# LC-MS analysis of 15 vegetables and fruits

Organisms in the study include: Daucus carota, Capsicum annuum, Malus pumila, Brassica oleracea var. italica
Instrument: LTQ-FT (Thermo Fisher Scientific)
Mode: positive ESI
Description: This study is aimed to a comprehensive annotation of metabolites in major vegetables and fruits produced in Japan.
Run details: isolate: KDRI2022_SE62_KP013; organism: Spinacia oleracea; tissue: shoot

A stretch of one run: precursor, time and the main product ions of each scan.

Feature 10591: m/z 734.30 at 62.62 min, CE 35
Mass	578.23	609.25	610.22	611.22	657.29	683.32	699.38	701.16	702.19
RelativeIntensity	50	41	113	32	43	25	21	1000	239

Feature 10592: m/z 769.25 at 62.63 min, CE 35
Mass	651.23	665.19	683.32	693.29	725.23	737.17	751.14
RelativeIntensity	34	27	148	245	499	1000	56

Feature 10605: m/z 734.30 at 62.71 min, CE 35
Mass	577.30	578.22	609.32	610.21	611.24	657.26	683.15	700.49	701.25	702.21
RelativeIntensity	27	53	46	121	45	48	45	104	1000	389

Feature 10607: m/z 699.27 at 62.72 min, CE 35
Mass	448.16	460.18	535.20	562.30	563.16	576.16	595.27	613.21	655.35	681.12
RelativeIntensity	349	202	457	427	435	402	396	978	371	1000

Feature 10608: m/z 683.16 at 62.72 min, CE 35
Mass	230.10	268.98	298.11	304.96	315.15	323.06	331.12	361.06	651.27	665.33
RelativeIntensity	39	89	31	44	44	169	647	1000	223	32

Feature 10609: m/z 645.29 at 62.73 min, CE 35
Mass	385.25	490.23	491.22	492.22	506.22	508.26	569.23	597.28	615.15	629.22
RelativeIntensity	28	40	53	154	31	33	39	325	1000	579

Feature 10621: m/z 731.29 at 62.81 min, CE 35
Mass	576.16	608.13	613.15	655.22	681.15	699.19
RelativeIntensity	81	146	35	59	42	1000

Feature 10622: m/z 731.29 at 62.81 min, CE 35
Mass	576.19	577.20	608.18	609.20	613.24	645.21	655.23	681.28	699.21	700.17
RelativeIntensity	74	21	161	38	31	22	49	32	1000	280

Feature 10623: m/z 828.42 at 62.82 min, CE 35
Mass	233.05	307.17	325.24	469.25	486.62	648.59	765.99	793.01	809.82	810.54
RelativeIntensity	115	214	1000	432	218	389	90	201	214	158

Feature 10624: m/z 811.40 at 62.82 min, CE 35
Mass	439.12	545.35	619.54	649.30	682.61	722.57	726.22	777.07	779.23	792.86
RelativeIntensity	470	434	379	416	454	533	393	731	1000	728

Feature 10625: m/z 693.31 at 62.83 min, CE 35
Mass	504.23	506.16	536.14	611.07	629.25	642.61	643.23	661.18	674.56	675.27
RelativeIntensity	99	53	1000	88	66	72	642	445	72	116

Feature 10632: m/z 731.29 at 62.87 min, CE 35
Mass	576.20	608.15	613.28	645.14	655.17	681.27	699.20
RelativeIntensity	86	147	40	23	52	36	1000

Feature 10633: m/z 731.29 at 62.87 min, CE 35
Mass	576.24	608.21	609.21	613.26	645.22	655.26	681.25	699.24	700.23
RelativeIntensity	73	146	31	30	20	48	35	1000	215

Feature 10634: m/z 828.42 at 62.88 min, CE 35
Mass	307.30	325.11	415.28	469.32	486.84	631.21	648.50	793.15	795.42	809.78
RelativeIntensity	146	1000	87	138	310	91	314	107	77	94

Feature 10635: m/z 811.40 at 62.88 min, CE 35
Mass	396.38	439.51	545.23	569.60	630.30	685.39	761.06	776.02	777.31	795.30
RelativeIntensity	489	723	1000	606	521	562	589	494	481	525

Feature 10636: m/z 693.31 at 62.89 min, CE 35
Mass	504.23	535.57	536.27	611.03	629.24	643.16	660.64	661.26	674.82	675.44
RelativeIntensity	75	166	1000	175	65	695	107	371	107	45

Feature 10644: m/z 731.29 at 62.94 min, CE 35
Mass	576.25	608.17	613.29	645.25	655.27	681.21	699.16
RelativeIntensity	77	132	32	21	42	34	1000

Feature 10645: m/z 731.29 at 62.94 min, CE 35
Mass	576.19	608.21	609.20	613.22	645.18	655.24	681.25	699.22	700.20
RelativeIntensity	66	150	31	27	20	50	30	1000	210

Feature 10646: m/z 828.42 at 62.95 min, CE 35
Mass	233.20	307.31	325.07	469.13	486.74	506.23	647.95	648.81	793.12	810.29
RelativeIntensity	102	99	1000	291	417	113	222	269	258	112

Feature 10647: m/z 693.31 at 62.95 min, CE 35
Mass	504.19	536.11	610.90	611.50	629.21	642.54	643.18	660.18	661.07	675.23
RelativeIntensity	100	1000	78	36	56	89	469	84	534	165

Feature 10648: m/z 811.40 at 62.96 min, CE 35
Mass	439.58	526.84	528.59	621.14	648.69	671.74	736.28	777.40	779.35	793.35
RelativeIntensity	759	785	538	605	937	576	835	643	1000	544

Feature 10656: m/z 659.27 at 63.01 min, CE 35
Mass	504.26	536.21	609.25	627.15	641.34
RelativeIntensity	75	100	62	1000	47

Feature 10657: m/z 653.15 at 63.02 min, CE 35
Mass	230.10	241.05	268.97	298.13	305.02	315.12	316.12	323.07	331.06
RelativeIntensity	36	22	65	42	24	49	47	68	1000

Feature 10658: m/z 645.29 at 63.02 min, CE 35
Mass	490.18	506.27	522.30	567.24	595.29	609.36	613.16	627.19
RelativeIntensity	33	23	28	21	216	25	1000	428

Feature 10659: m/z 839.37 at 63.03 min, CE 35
Mass	528.32	717.24	762.83	763.59	778.37	779.40	793.66	806.72	820.36	821.34
RelativeIntensity	598	333	350	363	326	395	607	1000	395	632

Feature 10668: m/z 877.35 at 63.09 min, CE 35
Mass	460.25	474.16	597.16	629.22	754.12	791.17	809.24	827.21	844.33	845.14
RelativeIntensity	31	33	711	1000	31	31	68	59	27	611

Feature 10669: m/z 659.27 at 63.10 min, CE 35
Mass	504.20	536.22	609.19	627.19	641.24
RelativeIntensity	62	112	52	1000	49

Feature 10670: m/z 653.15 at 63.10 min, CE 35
Mass	230.09	241.09	269.05	298.04	315.10	316.14	323.01	331.08
RelativeIntensity	25	24	51	32	44	49	56	1000

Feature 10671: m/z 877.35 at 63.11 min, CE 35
Mass	461.23	597.30	598.30	629.36	630.29	755.13	810.26	827.89	845.46	846.20
RelativeIntensity	43	368	604	574	1000	46	133	90	196	670

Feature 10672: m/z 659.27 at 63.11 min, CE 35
Mass	505.20	536.32	537.14	610.38	628.07	642.10
RelativeIntensity	52	30	78	52	1000	70
